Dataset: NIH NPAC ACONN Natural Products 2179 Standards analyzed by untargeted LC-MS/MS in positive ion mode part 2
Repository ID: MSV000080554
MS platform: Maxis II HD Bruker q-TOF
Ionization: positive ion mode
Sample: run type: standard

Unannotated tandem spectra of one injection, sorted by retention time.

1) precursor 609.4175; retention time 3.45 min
ions = {259.2063: 1.000, 305.2135: 0.728, 287.2025: 0.690, 241.1962: 0.638, 304.1580: 0.433, 215.1787: 0.298, 107.0862: 0.263, 135.1200: 0.237, 147.1176: 0.191, 125.0999: 0.172, 306.2137: 0.170, 111.0795: 0.165, 81.0691: 0.159, 177.1214: 0.157, 145.1025: 0.156, 301.2227: 0.154, 109.1004: 0.151, 133.1009: 0.148}

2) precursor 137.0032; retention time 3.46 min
ions = {86.9924: 1.000, 95.9988: 0.623, 95.0090: 0.529, 104.0144: 0.414, 86.0039: 0.312, 116.0072: 0.145, 97.0024: 0.102, 77.9867: 0.086, 125.0112: 0.070, 94.9888: 0.064, 100.9831: 0.052, 105.0093: 0.045, 78.0114: 0.045, 99.9998: 0.044, 126.0087: 0.042, 120.9623: 0.035, 87.9990: 0.034, 107.9913: 0.032}

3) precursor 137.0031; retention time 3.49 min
ions = {95.0083: 1.000, 95.9992: 0.781, 104.0145: 0.656, 86.9924: 0.361, 86.0027: 0.358, 77.9876: 0.332, 108.0098: 0.120, 97.0046: 0.093, 76.9962: 0.072, 125.0097: 0.068, 87.9992: 0.056, 72.9386: 0.044, 109.9973: 0.042, 101.9999: 0.042, 102.0175: 0.039, 88.9542: 0.034, 74.0120: 0.030, 94.9832: 0.029}

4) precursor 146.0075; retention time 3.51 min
ions = {95.0093: 1.000, 104.0154: 0.638, 95.9989: 0.495, 86.9915: 0.311, 108.9611: 0.109, 72.9350: 0.088, 90.9475: 0.082, 116.0039: 0.078, 134.9168: 0.077, 113.0183: 0.067, 135.9207: 0.059, 120.0004: 0.056, 105.9220: 0.052, 103.9273: 0.052, 77.9868: 0.049, 85.9878: 0.046, 71.9279: 0.045, 85.9994: 0.045}

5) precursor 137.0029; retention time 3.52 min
ions = {95.0092: 1.000, 95.9998: 0.957, 104.0149: 0.950, 86.9916: 0.569, 86.0027: 0.174, 77.9870: 0.167, 125.0093: 0.099, 105.0112: 0.092, 116.0070: 0.090, 109.0098: 0.065, 70.9726: 0.062, 97.0039: 0.048, 100.9350: 0.045, 87.9277: 0.042, 116.9985: 0.038, 88.0288: 0.033, 120.9636: 0.032, 129.9280: 0.031}

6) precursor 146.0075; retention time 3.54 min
ions = {95.0109: 1.000, 104.0161: 0.619, 95.9991: 0.485, 86.9963: 0.191, 77.9869: 0.159, 125.0125: 0.096, 134.9089: 0.094, 108.9611: 0.094, 116.9127: 0.086, 91.9618: 0.084, 123.9470: 0.073, 86.9321: 0.069, 108.8960: 0.065, 132.9535: 0.064, 85.9901: 0.061, 106.9777: 0.057, 118.9900: 0.055, 99.0067: 0.052}

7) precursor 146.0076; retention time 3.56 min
ions = {95.0092: 1.000, 95.9991: 0.679, 86.9923: 0.472, 104.0141: 0.385, 90.9487: 0.158, 134.9189: 0.151, 116.0019: 0.139, 115.9813: 0.132, 105.0208: 0.128, 125.0119: 0.103, 85.9994: 0.101, 87.9939: 0.068, 78.0455: 0.066, 111.0563: 0.064, 130.9812: 0.063, 71.9267: 0.058, 97.0027: 0.058, 88.9668: 0.057}

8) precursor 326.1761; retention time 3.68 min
ions = {326.1745: 1.000, 188.9217: 0.120, 186.9998: 0.094, 173.8972: 0.090, 79.0245: 0.081, 170.9968: 0.075, 304.0903: 0.071, 189.9253: 0.070, 182.0456: 0.064, 240.1401: 0.062, 276.0940: 0.060, 194.0438: 0.058, 235.1398: 0.057, 153.8921: 0.054, 151.1074: 0.053, 77.0014: 0.053, 166.0785: 0.048, 207.0546: 0.043}

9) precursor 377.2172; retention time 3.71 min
ions = {79.0206: 1.000, 155.0818: 0.117, 299.2001: 0.115, 80.0238: 0.100, 348.2231: 0.066, 369.0687: 0.065, 254.2042: 0.065, 154.9866: 0.062, 228.1413: 0.060, 346.1922: 0.057, 181.0450: 0.052, 253.1830: 0.052, 337.9997: 0.051, 360.2156: 0.048, 135.0488: 0.044, 299.1294: 0.043, 123.0639: 0.042, 313.1908: 0.042}

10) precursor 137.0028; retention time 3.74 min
ions = {96.0006: 1.000, 86.9924: 0.484, 95.0094: 0.482, 86.0018: 0.370, 104.0141: 0.354, 97.0050: 0.137, 87.9928: 0.130, 77.9879: 0.121, 125.0133: 0.101, 105.0054: 0.096, 103.9883: 0.090, 120.9390: 0.067, 115.9936: 0.065, 110.9837: 0.061, 76.9945: 0.060, 78.0135: 0.058, 99.8879: 0.058, 109.0036: 0.050}

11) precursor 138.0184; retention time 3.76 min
ions = {95.0110: 1.000, 95.9993: 0.895, 79.0213: 0.685, 100.9904: 0.560, 78.9920: 0.545, 100.0044: 0.514, 87.9926: 0.498, 102.0001: 0.474, 86.9926: 0.434, 104.0147: 0.432, 77.9856: 0.372, 108.0143: 0.369, 88.9959: 0.260, 97.0006: 0.253, 86.0010: 0.238, 117.9613: 0.234, 117.0012: 0.226, 76.9963: 0.224}

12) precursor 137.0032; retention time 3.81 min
ions = {95.9995: 1.000, 95.0119: 0.876, 104.0150: 0.728, 86.9909: 0.581, 77.9873: 0.238, 86.0032: 0.234, 97.0040: 0.174, 105.0197: 0.164, 76.9981: 0.123, 98.0743: 0.094, 99.0057: 0.089, 100.9908: 0.081, 101.0065: 0.078, 125.0084: 0.065, 98.9309: 0.063, 116.9797: 0.061, 116.0053: 0.052}

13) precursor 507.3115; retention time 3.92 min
ions = {507.3095: 1.000, 339.1946: 0.292, 321.1821: 0.232, 209.1184: 0.056, 340.1994: 0.047, 322.1881: 0.042, 339.2553: 0.040, 210.1471: 0.019, 119.0855: 0.019, 340.2509: 0.019, 231.1474: 0.018, 136.9131: 0.018, 188.0785: 0.017, 339.1189: 0.017, 173.1336: 0.017, 147.0811: 0.016, 355.2003: 0.016, 132.9901: 0.015}

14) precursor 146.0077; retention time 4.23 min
ions = {104.0176: 1.000, 95.0017: 0.681, 116.9066: 0.469, 95.9971: 0.321, 86.0017: 0.289, 100.9424: 0.280, 134.9121: 0.271, 77.9869: 0.228, 118.9933: 0.219, 123.9652: 0.213, 119.9686: 0.198, 104.9393: 0.197, 119.0485: 0.187, 90.9481: 0.186}

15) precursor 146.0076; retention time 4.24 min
ions = {95.0097: 1.000, 104.0140: 0.402, 86.0041: 0.283, 96.0078: 0.180, 118.9929: 0.178, 86.9964: 0.150, 90.9141: 0.106, 115.9812: 0.098, 99.9373: 0.096, 125.9727: 0.096, 69.9352: 0.095, 137.9265: 0.085, 90.9479: 0.074}

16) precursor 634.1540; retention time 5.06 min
ions = {634.1549: 1.000, 631.9896: 0.020, 373.1051: 0.017, 617.1807: 0.013, 180.2053: 0.012, 288.0215: 0.011, 228.1943: 0.010, 227.0416: 0.010, 360.3977: 0.009, 224.0754: 0.009, 358.0723: 0.009, 290.0112: 0.008, 617.1177: 0.008, 302.8312: 0.008, 123.9414: 0.008, 305.8580: 0.007, 239.0885: 0.007, 95.0886: 0.007}

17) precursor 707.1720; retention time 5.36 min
ions = {707.1731: 1.000, 227.0368: 0.012, 91.0574: 0.011, 373.1010: 0.011, 301.0606: 0.011, 225.0410: 0.009, 357.0627: 0.009, 358.0695: 0.009, 431.0937: 0.009, 285.0351: 0.008, 287.0075: 0.008, 374.1026: 0.008, 362.0223: 0.007, 299.0700: 0.007, 224.0640: 0.007, 302.0632: 0.007, 356.0674: 0.007, 432.0870: 0.007}

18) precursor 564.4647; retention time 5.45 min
ions = {564.4653: 1.000, 282.3174: 0.349, 298.3112: 0.056, 283.3195: 0.055, 282.2789: 0.047, 310.3140: 0.023, 161.0959: 0.018, 546.4548: 0.017, 185.1327: 0.011, 133.1014: 0.010, 175.1483: 0.009, 149.1313: 0.007}

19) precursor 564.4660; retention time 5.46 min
ions = {564.4656: 1.000, 282.3160: 0.434, 283.3207: 0.077, 298.3074: 0.035, 310.3092: 0.028, 299.3124: 0.021, 133.1002: 0.021, 95.0859: 0.019, 203.1441: 0.019, 546.4711: 0.019, 93.0701: 0.015, 119.0845: 0.013, 309.3263: 0.013, 147.1160: 0.012, 107.0837: 0.011, 134.1129: 0.011, 81.0706: 0.010, 202.1719: 0.010}

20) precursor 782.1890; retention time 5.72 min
ions = {782.1943: 1.000, 225.0401: 0.074, 587.5560: 0.072, 301.0615: 0.071, 390.3433: 0.071, 217.0114: 0.064, 201.1560: 0.053, 283.2813: 0.052, 716.5139: 0.051, 312.9143: 0.050, 385.2363: 0.048, 188.9587: 0.047, 80.9486: 0.047, 154.9487: 0.045, 224.0601: 0.045, 605.2662: 0.043, 243.2343: 0.042, 299.1194: 0.042}

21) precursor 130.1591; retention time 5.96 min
ions = {130.1619: 1.000, 118.9676: 0.357, 116.9702: 0.173, 101.9480: 0.145, 126.9632: 0.076, 120.9635: 0.075, 84.0779: 0.050}

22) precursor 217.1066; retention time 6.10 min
ions = {217.1068: 1.000, 118.9665: 0.184, 120.0820: 0.149, 135.9146: 0.117, 172.0872: 0.113, 138.9182: 0.112, 158.0978: 0.112, 172.9787: 0.112, 130.9248: 0.098, 147.0795: 0.090, 203.8741: 0.064, 170.9615: 0.063, 153.9384: 0.048}

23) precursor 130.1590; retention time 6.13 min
ions = {126.9654: 1.000, 79.0158: 0.686, 116.9747: 0.645, 78.0026: 0.476, 119.9670: 0.467, 117.9614: 0.406, 118.9662: 0.365, 77.9384: 0.327, 127.9420: 0.222}

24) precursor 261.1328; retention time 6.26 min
ions = {261.1319: 1.000, 194.0126: 0.110, 170.9995: 0.099, 79.0213: 0.072, 189.0069: 0.072, 238.8784: 0.053, 154.9434: 0.047, 147.0823: 0.046, 172.9588: 0.043, 91.0543: 0.036, 117.0682: 0.035, 144.0532: 0.035, 119.0693: 0.033, 233.9054: 0.031, 164.0737: 0.028, 170.1101: 0.028, 105.0330: 0.027, 236.8943: 0.026}

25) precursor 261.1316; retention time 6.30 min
ions = {261.1331: 1.000, 116.9724: 0.136, 170.9961: 0.116, 154.9486: 0.095, 124.9385: 0.095, 121.0635: 0.075, 194.0091: 0.066, 251.9076: 0.060, 246.9071: 0.058, 94.9449: 0.053, 230.8664: 0.051, 228.8970: 0.050, 81.0432: 0.048, 107.0472: 0.048, 190.1629: 0.047, 185.1324: 0.041, 256.8900: 0.038, 116.0653: 0.036}

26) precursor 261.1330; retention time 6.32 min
ions = {261.1327: 1.000, 170.9950: 0.113, 154.9488: 0.105, 233.9032: 0.093, 107.0489: 0.090, 115.9652: 0.081, 161.0986: 0.073, 194.0074: 0.069, 161.0598: 0.067, 154.9834: 0.055, 210.8841: 0.055, 146.0803: 0.054, 238.8783: 0.054, 146.9553: 0.053, 205.1108: 0.051, 122.9374: 0.046, 215.1067: 0.045, 122.0624: 0.038}

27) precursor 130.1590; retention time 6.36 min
ions = {130.1556: 1.000, 116.9713: 0.290, 77.9405: 0.165, 118.9642: 0.065}

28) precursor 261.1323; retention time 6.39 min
ions = {261.1315: 1.000, 170.9954: 0.182, 123.0448: 0.154, 194.0174: 0.116, 228.8939: 0.071, 91.0542: 0.064, 170.2159: 0.063, 156.9655: 0.057, 155.9559: 0.057, 122.0539: 0.054, 79.0201: 0.053, 179.1045: 0.051, 105.0444: 0.045, 219.1612: 0.044, 110.0367: 0.042, 133.0653: 0.042, 189.0035: 0.040, 157.0505: 0.040}

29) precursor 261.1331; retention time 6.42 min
ions = {261.1301: 1.000, 170.9954: 0.120, 210.8843: 0.073, 110.9645: 0.067, 173.1004: 0.058, 116.9717: 0.050, 154.9446: 0.050, 105.0721: 0.048, 214.9854: 0.044, 94.9506: 0.042, 91.0639: 0.040, 246.8988: 0.038, 97.0845: 0.035, 238.8783: 0.033, 79.0528: 0.033, 152.9524: 0.033, 109.0592: 0.032, 172.9903: 0.030}

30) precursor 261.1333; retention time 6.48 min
ions = {261.1307: 1.000, 170.9958: 0.140, 194.0154: 0.085, 228.8933: 0.085, 92.9451: 0.081, 189.0939: 0.068, 116.0563: 0.067, 193.9453: 0.057, 155.0588: 0.046, 238.0083: 0.045, 251.9074: 0.041, 200.0710: 0.039, 153.9748: 0.038, 188.1179: 0.038, 107.0508: 0.038, 210.8898: 0.038, 164.1050: 0.036, 143.0772: 0.036}

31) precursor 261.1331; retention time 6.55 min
ions = {261.1305: 1.000, 170.9919: 0.125, 194.0121: 0.060, 228.8915: 0.051, 220.8878: 0.047, 172.9617: 0.045, 116.9720: 0.039, 210.8845: 0.039, 156.9644: 0.039, 243.8838: 0.036, 204.1019: 0.035, 154.9563: 0.032, 121.0582: 0.031, 245.1481: 0.030, 133.1060: 0.029, 107.0486: 0.029, 128.0637: 0.028, 120.9426: 0.027}

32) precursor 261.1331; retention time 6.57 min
ions = {261.1316: 1.000, 170.9955: 0.102, 133.9786: 0.087, 147.0804: 0.079, 132.0557: 0.060, 92.9474: 0.058, 156.9647: 0.057, 228.8944: 0.053, 161.0958: 0.047, 214.9945: 0.047, 180.9909: 0.045, 122.0671: 0.045, 150.9769: 0.041, 161.8669: 0.035, 133.0672: 0.033, 233.8985: 0.033, 206.1143: 0.032, 256.8924: 0.030}

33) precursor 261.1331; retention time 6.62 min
ions = {261.1311: 1.000, 170.9967: 0.225, 92.9464: 0.125, 178.1300: 0.063, 189.0936: 0.063, 174.0075: 0.059, 210.8843: 0.057, 238.8761: 0.056, 156.9682: 0.056, 172.1219: 0.055, 149.0566: 0.053, 161.0979: 0.053, 190.9955: 0.053, 198.9604: 0.051, 192.9937: 0.050, 97.0660: 0.049, 116.9722: 0.049, 219.1610: 0.048}

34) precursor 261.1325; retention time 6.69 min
ions = {261.1312: 1.000, 172.9582: 0.100, 161.0957: 0.068, 237.9960: 0.060, 233.9078: 0.054, 154.9464: 0.051, 189.0069: 0.048, 238.9168: 0.037, 251.9143: 0.034, 161.8947: 0.033, 210.8732: 0.033, 121.0630: 0.032, 122.9228: 0.030, 203.0560: 0.027, 134.9288: 0.027, 170.9613: 0.027, 133.1016: 0.026, 158.0735: 0.025}

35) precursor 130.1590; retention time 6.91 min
ions = {130.1610: 1.000, 78.1331: 0.204, 105.4735: 0.129, 105.0458: 0.072}

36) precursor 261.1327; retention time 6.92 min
ions = {261.1316: 1.000, 92.9490: 0.112, 170.9993: 0.082, 194.0112: 0.067, 206.1180: 0.054, 146.0749: 0.050, 152.9855: 0.041, 152.9540: 0.039, 124.0871: 0.038, 189.0914: 0.037, 164.1079: 0.034, 238.8793: 0.034, 161.0988: 0.032, 137.0580: 0.030, 105.0420: 0.029, 91.0584: 0.029, 189.1187: 0.029, 163.0687: 0.028}

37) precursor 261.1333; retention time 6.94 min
ions = {261.1329: 1.000, 170.9971: 0.183, 163.1008: 0.080, 172.9617: 0.071, 189.0077: 0.063, 128.0589: 0.057, 228.8927: 0.054, 193.8819: 0.053, 74.9363: 0.051, 154.9554: 0.048, 166.9598: 0.048, 119.0443: 0.046, 147.0798: 0.045, 162.0966: 0.045, 131.0498: 0.044, 116.9719: 0.043, 132.0641: 0.043, 256.8905: 0.042}

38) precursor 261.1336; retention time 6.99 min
ions = {261.1320: 1.000, 170.9976: 0.156, 156.9667: 0.047, 220.1666: 0.047, 256.8888: 0.045, 133.0616: 0.044, 228.8945: 0.043, 161.0981: 0.042, 238.8755: 0.041, 105.0503: 0.039, 205.1312: 0.036, 214.9825: 0.036, 147.0839: 0.032, 204.1659: 0.031, 131.0505: 0.027, 107.0510: 0.027, 154.9494: 0.026, 204.0995: 0.026}

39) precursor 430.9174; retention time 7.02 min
ions = {226.9512: 1.000, 90.9769: 0.629, 158.9655: 0.612, 294.9867: 0.110, 204.9981: 0.101, 363.0152: 0.082, 155.0746: 0.076, 227.9370: 0.072, 244.9597: 0.063, 210.0887: 0.057, 175.0670: 0.057, 363.2090: 0.053, 201.9110: 0.050, 226.9240: 0.049, 119.0868: 0.047, 425.9718: 0.046, 371.2480: 0.045, 284.9072: 0.043}

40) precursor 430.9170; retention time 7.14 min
ions = {226.9517: 1.000, 158.9643: 0.983, 90.9765: 0.523, 90.9531: 0.203, 295.0936: 0.152, 274.0994: 0.089, 150.1278: 0.072, 250.1791: 0.071, 171.0145: 0.070, 289.9486: 0.066, 132.9827: 0.065, 119.0777: 0.065, 371.1530: 0.065, 414.2718: 0.061, 295.1557: 0.059, 123.9254: 0.058, 296.8726: 0.058, 103.0414: 0.055}

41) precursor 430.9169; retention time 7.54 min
ions = {158.9658: 1.000, 226.9525: 0.596, 90.9762: 0.425, 193.8768: 0.085, 135.0845: 0.059, 176.9774: 0.053, 138.9650: 0.052, 226.8996: 0.051, 133.0787: 0.050, 294.9486: 0.050, 302.1263: 0.046, 80.9495: 0.045, 91.0907: 0.044, 279.0496: 0.044, 365.1345: 0.043, 363.1083: 0.043, 269.1138: 0.042, 163.0325: 0.042}

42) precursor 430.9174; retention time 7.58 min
ions = {226.9512: 1.000, 90.9772: 0.797, 158.9650: 0.628, 295.0685: 0.084, 243.0641: 0.065, 108.9899: 0.061, 227.9505: 0.055, 226.9144: 0.048, 140.9917: 0.048, 92.9584: 0.046, 74.0955: 0.044, 119.0895: 0.043, 229.0065: 0.038, 371.1671: 0.035, 387.0523: 0.034, 133.0824: 0.034, 385.2699: 0.034, 107.9616: 0.033}

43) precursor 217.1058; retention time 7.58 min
ions = {217.1047: 1.000, 110.2988: 0.114, 120.9173: 0.040, 202.1169: 0.037}

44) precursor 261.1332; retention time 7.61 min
ions = {261.1311: 1.000, 189.0908: 0.082, 172.9583: 0.061, 92.9469: 0.058, 189.0026: 0.056, 233.1993: 0.043, 120.0712: 0.041, 115.9667: 0.033, 161.0896: 0.033, 204.1067: 0.031, 135.0387: 0.031, 165.0880: 0.029, 256.8989: 0.028, 105.0735: 0.027, 233.9054: 0.027, 202.1554: 0.026, 110.0578: 0.025, 217.1562: 0.024}

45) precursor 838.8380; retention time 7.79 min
ions = {226.9520: 1.000, 158.9651: 0.490, 430.9153: 0.480, 362.9268: 0.441, 90.9764: 0.213, 498.9057: 0.127, 566.8957: 0.097, 294.9380: 0.083, 227.9563: 0.036, 702.8760: 0.028, 634.8863: 0.026, 431.9191: 0.025}

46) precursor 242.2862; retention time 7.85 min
ions = {242.2882: 1.000, 84.9567: 0.336, 159.9683: 0.324, 208.8825: 0.235, 128.9662: 0.221, 102.9680: 0.208, 236.8783: 0.186, 207.9967: 0.176, 163.9789: 0.165, 180.9822: 0.148, 196.9726: 0.141, 109.9755: 0.136, 160.9497: 0.125, 177.9780: 0.123, 238.8789: 0.119, 192.9170: 0.114, 127.9743: 0.109, 138.9487: 0.107}

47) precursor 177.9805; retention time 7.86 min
ions = {91.0540: 1.000, 152.9679: 0.587, 134.9586: 0.565, 90.9490: 0.370, 119.0498: 0.249, 79.0198: 0.162, 108.9589: 0.104, 106.0142: 0.102, 70.9569: 0.100, 171.9069: 0.090, 120.9834: 0.087, 124.9970: 0.084, 133.9640: 0.083, 120.9425: 0.081, 117.9455: 0.081, 88.9165: 0.077, 118.9225: 0.077, 94.9014: 0.076}

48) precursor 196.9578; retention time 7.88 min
ions = {134.9579: 1.000, 152.9675: 0.739, 108.9573: 0.340, 119.9552: 0.311, 101.9524: 0.276, 150.9553: 0.269, 119.9391: 0.265, 79.0210: 0.234, 114.9413: 0.219, 154.9336: 0.188, 171.9820: 0.157, 155.9792: 0.142, 72.9247: 0.129, 137.9757: 0.119, 108.9427: 0.110, 123.9286: 0.110, 77.0363: 0.108, 152.9380: 0.104}

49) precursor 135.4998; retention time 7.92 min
ions = {95.0094: 1.000, 95.9986: 0.910, 90.9478: 0.738, 104.0151: 0.700, 86.9924: 0.567, 86.0031: 0.351, 108.9564: 0.292, 72.9348: 0.198, 100.9437: 0.155, 77.9865: 0.147, 99.0043: 0.136, 76.9918: 0.126, 71.9270: 0.108, 95.0465: 0.105, 123.9978: 0.099, 116.9120: 0.098, 120.9626: 0.091, 105.0159: 0.087}

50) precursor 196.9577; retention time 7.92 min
ions = {134.9554: 1.000, 152.9675: 0.572, 90.9464: 0.549, 79.0192: 0.485, 196.9566: 0.228, 119.9283: 0.210, 150.9521: 0.172, 168.9664: 0.146, 135.9608: 0.123, 137.9389: 0.123, 125.0038: 0.113, 145.9857: 0.111, 103.9358: 0.094, 157.9824: 0.092, 118.9283: 0.090, 101.9435: 0.083, 78.9225: 0.082, 88.9595: 0.082}

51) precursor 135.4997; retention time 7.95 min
ions = {86.9928: 1.000, 95.9990: 0.848, 104.0138: 0.464, 95.0106: 0.434, 90.9470: 0.417, 77.9879: 0.276, 72.9355: 0.262, 85.9996: 0.165, 108.9605: 0.156, 69.9366: 0.143, 71.9252: 0.114, 79.0219: 0.102, 80.0143: 0.092, 88.9182: 0.088, 87.9051: 0.082, 99.0036: 0.081, 116.9111: 0.077, 115.9788: 0.074}

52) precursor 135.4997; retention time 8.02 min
ions = {95.0099: 1.000, 104.0158: 0.883, 95.9990: 0.858, 86.9927: 0.773, 108.9577: 0.254, 90.9467: 0.245, 72.9390: 0.207, 86.0044: 0.166, 77.9848: 0.158, 76.9947: 0.086, 130.9687: 0.069, 70.9565: 0.059, 116.9103: 0.053, 97.0088: 0.044, 120.9434: 0.038, 87.9943: 0.038, 125.0121: 0.038, 125.9625: 0.037}

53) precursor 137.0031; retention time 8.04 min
ions = {95.0094: 1.000, 95.9988: 0.767, 104.0148: 0.692, 86.9922: 0.655, 77.9872: 0.362, 86.0032: 0.261, 97.0032: 0.126, 116.0063: 0.097, 87.9941: 0.065, 105.0070: 0.060, 76.9997: 0.057, 99.0061: 0.056, 125.0126: 0.055, 90.9487: 0.051, 87.9282: 0.049, 108.0142: 0.039, 87.9810: 0.036, 102.9488: 0.035}

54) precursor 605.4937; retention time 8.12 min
ions = {545.4910: 1.000, 170.9586: 0.924, 152.9483: 0.428, 545.9907: 0.318, 188.9680: 0.290, 575.4915: 0.257, 155.9349: 0.145, 173.9459: 0.119, 247.9301: 0.109, 172.9550: 0.102, 453.9498: 0.089, 536.4820: 0.089, 565.9617: 0.086, 168.9651: 0.081, 544.9900: 0.070, 566.4869: 0.068, 544.4811: 0.063, 154.9459: 0.062}

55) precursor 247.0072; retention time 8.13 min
ions = {159.0079: 1.000, 187.0025: 0.736, 143.0129: 0.575, 186.9272: 0.404, 168.9922: 0.354, 171.9060: 0.320, 143.9833: 0.267, 168.9174: 0.246, 140.9959: 0.137, 153.8952: 0.131, 189.9156: 0.107, 125.0018: 0.097, 90.9033: 0.088, 204.9382: 0.083, 108.9141: 0.080, 125.9690: 0.063, 109.9688: 0.057, 97.0081: 0.047}

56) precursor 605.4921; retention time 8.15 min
ions = {545.4907: 1.000, 170.9579: 0.997, 152.9491: 0.403, 545.9885: 0.392, 188.9684: 0.222, 155.9351: 0.204, 575.4911: 0.194, 565.9609: 0.126, 546.4908: 0.116, 544.9913: 0.113, 247.9329: 0.101, 321.9349: 0.097, 173.9464: 0.092, 168.9621: 0.080, 171.9616: 0.079, 536.4814: 0.078, 137.9238: 0.055, 229.9300: 0.054}

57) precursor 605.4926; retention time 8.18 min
ions = {170.9576: 1.000, 545.4891: 0.902, 152.9487: 0.392, 188.9687: 0.278, 155.9373: 0.259, 545.9869: 0.191, 575.4915: 0.179, 168.9613: 0.143, 546.4933: 0.136, 489.4841: 0.121, 565.9718: 0.096, 150.9511: 0.094, 173.9451: 0.089, 154.9456: 0.083, 575.9923: 0.080, 527.4731: 0.080, 453.9469: 0.070, 247.9316: 0.066}

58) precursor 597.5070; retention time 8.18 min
ions = {528.4966: 1.000, 519.4971: 0.269, 529.0010: 0.157, 451.4990: 0.106, 507.5015: 0.095, 529.4965: 0.092, 498.4974: 0.086, 154.9870: 0.086, 565.9681: 0.071, 545.9500: 0.069, 95.0088: 0.068, 433.9411: 0.067, 321.9276: 0.063, 537.5092: 0.061, 172.9983: 0.060, 173.9511: 0.057, 136.9755: 0.053, 538.5023: 0.051}

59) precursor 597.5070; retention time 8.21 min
ions = {528.4973: 1.000, 519.4924: 0.237, 537.5103: 0.212, 451.4982: 0.151, 170.9586: 0.123, 528.9923: 0.121, 172.9960: 0.109, 247.9311: 0.106, 154.9868: 0.093, 545.9749: 0.092, 136.9727: 0.088, 565.9724: 0.085, 152.9457: 0.071, 507.5046: 0.069, 519.9603: 0.058, 442.4849: 0.055, 498.5008: 0.052, 320.9155: 0.051}

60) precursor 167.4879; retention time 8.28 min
ions = {134.9560: 1.000, 152.9684: 0.697, 101.9991: 0.440, 109.0063: 0.439, 123.9927: 0.316, 100.0005: 0.297, 108.0170: 0.290, 152.9316: 0.282, 79.0206: 0.261, 134.9218: 0.252, 150.9503: 0.205, 90.9491: 0.201, 88.9680: 0.192, 120.9787: 0.182, 97.0068: 0.152, 78.0152: 0.128, 89.9398: 0.093, 92.9906: 0.092}
